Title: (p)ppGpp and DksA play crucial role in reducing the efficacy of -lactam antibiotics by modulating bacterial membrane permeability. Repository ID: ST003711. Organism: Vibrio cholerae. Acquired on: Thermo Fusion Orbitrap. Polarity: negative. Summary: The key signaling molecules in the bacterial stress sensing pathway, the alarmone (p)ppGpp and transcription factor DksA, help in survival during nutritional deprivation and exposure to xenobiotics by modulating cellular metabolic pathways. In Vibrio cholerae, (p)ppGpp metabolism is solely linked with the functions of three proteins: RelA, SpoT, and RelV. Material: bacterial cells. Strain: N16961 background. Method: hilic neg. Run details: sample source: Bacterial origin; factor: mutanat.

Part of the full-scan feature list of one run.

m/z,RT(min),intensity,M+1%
113.0606,2.44,1.0e4,-
487.6642,2.44,9.4e3,-
412.6216,2.44,8.6e3,-
338.6889,2.44,8.4e3,-
303.0635,2.44,7.0e3,-
265.8663,2.44,6.6e3,-
112.0159,2.44,6.6e3,-
152.8836,2.44,5.7e3,-
390.2944,2.44,5.4e3,-
217.0120,2.47,5.6e4,-
187.0014,2.47,5.3e4,-
147.0298,2.47,4.7e4,-
217.0031,2.47,4.5e4,-
125.0009,2.47,4.2e4,-
318.7202,2.47,3.7e4,-
155.0461,2.47,2.8e4,-
314.7260,2.47,2.6e4,-
484.5567,2.47,2.3e4,-
171.0276,2.47,1.9e4,-
556.4921,2.47,1.9e4,-
404.6324,2.47,1.8e4,-
540.5179,2.47,1.7e4,-
225.0107,2.47,1.6e4,-
187.0419,2.47,1.6e4,-
558.4895,2.47,1.5e4,-
195.0874,2.47,1.3e4,-
244.9406,2.47,1.3e4,-
320.7174,2.47,1.3e4,-
468.5827,2.47,1.3e4,-
201.0255,2.47,1.1e4,-
486.5540,2.47,1.1e4,-
388.6584,2.47,9.3e3,-
302.7462,2.47,7.7e3,-
203.0561,2.47,7.1e3,-
686.3863,2.47,5.2e3,-
243.9682,2.50,5.7e4,-
227.1038,2.50,5.1e4,-
171.1026,2.50,3.8e4,-
164.9538,2.50,3.7e4,-
408.6269,2.50,3.6e4,-
146.9829,2.50,3.1e4,-
171.1390,2.50,3.0e4,-
242.7903,2.50,2.7e4,-
172.9857,2.50,2.7e4,-
410.6241,2.50,2.2e4,-
240.7933,2.50,2.0e4,-
329.1104,2.50,1.8e4,-
311.0986,2.50,1.5e4,-
554.4947,2.50,1.5e4,-
263.0190,2.50,1.2e4,-
232.9755,2.50,1.1e4,-
201.8020,2.50,1.0e4,-
507.9371,2.50,1.0e4,-
312.8194,2.50,9.5e3,-
333.0941,2.50,9.2e3,-
215.8863,2.50,8.9e3,-
489.6614,2.50,8.8e3,-
688.3835,2.50,8.8e3,-
563.5940,2.50,7.0e3,-
318.8732,2.53,5.5e4,-
316.7230,2.53,4.7e4,-
221.0668,2.53,4.3e4,-
304.8964,2.53,4.0e4,-
113.0243,2.53,2.7e4,-
281.0879,2.53,2.7e4,-
92.0252,2.53,2.5e4,-
390.6556,2.53,2.2e4,-
466.5854,2.53,2.2e4,-
268.9197,2.53,2.1e4,-
162.0421,2.53,2.0e4,-
392.6528,2.53,2.0e4,-
286.9254,2.53,1.7e4,-
542.5154,2.53,1.3e4,-
330.2037,2.53,1.2e4,-
284.0625,2.53,1.2e4,-
234.9759,2.53,1.2e4,-
616.4482,2.53,1.0e4,-
630.4248,2.53,1.0e4,-
690.3806,2.53,9.8e3,-
706.3547,2.53,9.6e3,-
394.6500,2.53,9.4e3,-
310.8224,2.53,8.6e3,-
507.5809,2.53,8.5e3,-
221.0123,2.53,8.3e3,-
462.5911,2.53,8.2e3,-
544.5126,2.53,7.3e3,-
986.1113,2.53,6.4e3,-
502.6567,2.53,6.3e3,-
382.8864,2.53,6.0e3,-
637.5270,2.53,5.7e3,-
491.6588,2.53,5.3e3,-
702.3602,2.53,4.7e3,-
171.9468,2.56,3.1e4,-
480.5621,2.56,2.8e4,-
322.8676,2.56,2.2e4,-
230.1035,2.56,1.9e4,-
434.0044,2.56,1.8e4,-
244.7875,2.56,1.4e4,-
286.8913,2.56,1.4e4,-
387.0909,2.56,1.4e4,-
436.0016,2.56,1.3e4,-
303.0835,2.56,1.2e4,-
538.5209,2.56,1.2e4,-
233.0084,2.56,1.1e4,-
632.4218,2.56,1.1e4,-
509.9341,2.56,1.1e4,-
560.4865,2.56,1.1e4,-
614.4508,2.56,1.1e4,-
634.4194,2.56,1.0e4,-
300.7490,2.56,9.9e3,-
281.0547,2.56,9.7e3,-
246.9377,2.56,9.2e3,-
257.2400,2.56,8.9e3,-
988.1086,2.56,8.5e3,-
628.4275,2.56,7.9e3,-
704.3574,2.56,7.7e3,-
612.4537,2.56,7.6e3,-
708.3520,2.56,7.3e3,-
242.0616,2.56,7.3e3,-
200.0564,2.56,6.8e3,-
618.4455,2.56,6.6e3,-
229.0300,2.56,6.5e3,-
193.8156,2.56,5.2e3,-
598.4770,2.56,5.0e3,-
284.8937,2.59,5.7e4,-
303.0697,2.59,5.0e4,-
306.0581,2.59,4.5e4,-
132.0123,2.59,3.9e4,-
259.8164,2.59,2.3e4,-
267.0724,2.59,2.3e4,-
185.0568,2.59,2.1e4,-
329.0853,2.59,1.7e4,-
227.0329,2.59,1.7e4,-
210.9608,2.59,1.6e4,-
262.7590,2.59,1.5e4,-
286.1774,2.59,1.4e4,-
219.8454,2.59,9.1e3,-
112.0514,2.59,6.8e3,-
692.3779,2.59,6.2e3,-
100.9334,2.59,4.9e3,-
118.9306,2.62,5.0e4,-
151.0260,2.62,3.9e4,-
406.6296,2.62,3.5e4,-
91.0035,2.62,2.6e4,-
202.9874,2.62,1.6e4,-
464.5880,2.62,1.6e4,-
192.9898,2.62,1.6e4,-
102.9567,2.62,1.5e4,-
115.9205,2.62,1.2e4,-
359.7161,2.62,1.1e4,-
182.9300,2.62,6.8e3,-
660.4608,2.62,6.4e3,-
114.9339,2.62,5.8e3,-
312.0952,2.65,5.7e4,14
208.9638,2.65,4.9e4,-
155.0349,2.65,4.4e4,-
266.9226,2.65,3.2e4,-
153.8685,2.65,3.0e4,-
218.9927,2.65,1.6e4,-
120.9276,2.65,1.5e4,-
289.0679,2.65,1.3e4,-
408.0566,2.65,1.0e4,-
121.9439,2.65,8.8e3,-
140.9859,2.65,7.6e3,-
283.7862,2.65,6.5e3,-
211.1340,2.65,5.2e3,-
348.0260,2.68,5.0e4,-
374.0187,2.68,4.1e4,-
130.0508,2.68,2.5e4,-
119.9468,2.68,2.3e4,-
155.8655,2.68,1.9e4,-
423.9558,2.68,1.7e4,-
316.1880,2.68,1.5e4,-
350.0233,2.68,1.5e4,-
135.9708,2.68,1.2e4,-
518.1632,2.68,1.1e4,-
146.9658,2.68,8.7e3,-
361.7135,2.68,7.8e3,-
380.8894,2.68,7.1e3,-
209.8536,2.68,7.0e3,-
339.7990,2.68,6.3e3,-
111.0450,2.68,5.5e3,-
112.9879,2.71,2.0e4,-
398.0277,2.71,1.8e4,-
201.0881,2.71,1.8e4,-
133.0141,2.71,9.4e3,-
200.1738,2.71,6.6e3,-
413.1051,2.71,5.3e3,-
281.0992,2.74,4.7e4,-
357.2146,2.74,3.4e4,25
172.0614,2.74,1.4e4,-
583.8669,2.74,8.8e3,-
325.0924,2.74,7.9e3,-
422.0723,2.74,7.9e3,-
199.0378,2.77,4.9e4,-
197.0092,2.77,4.7e4,-
88.0402,2.77,4.6e4,-
292.0362,2.77,4.4e4,-
229.1558,2.77,4.2e4,-
99.0086,2.77,3.9e4,-
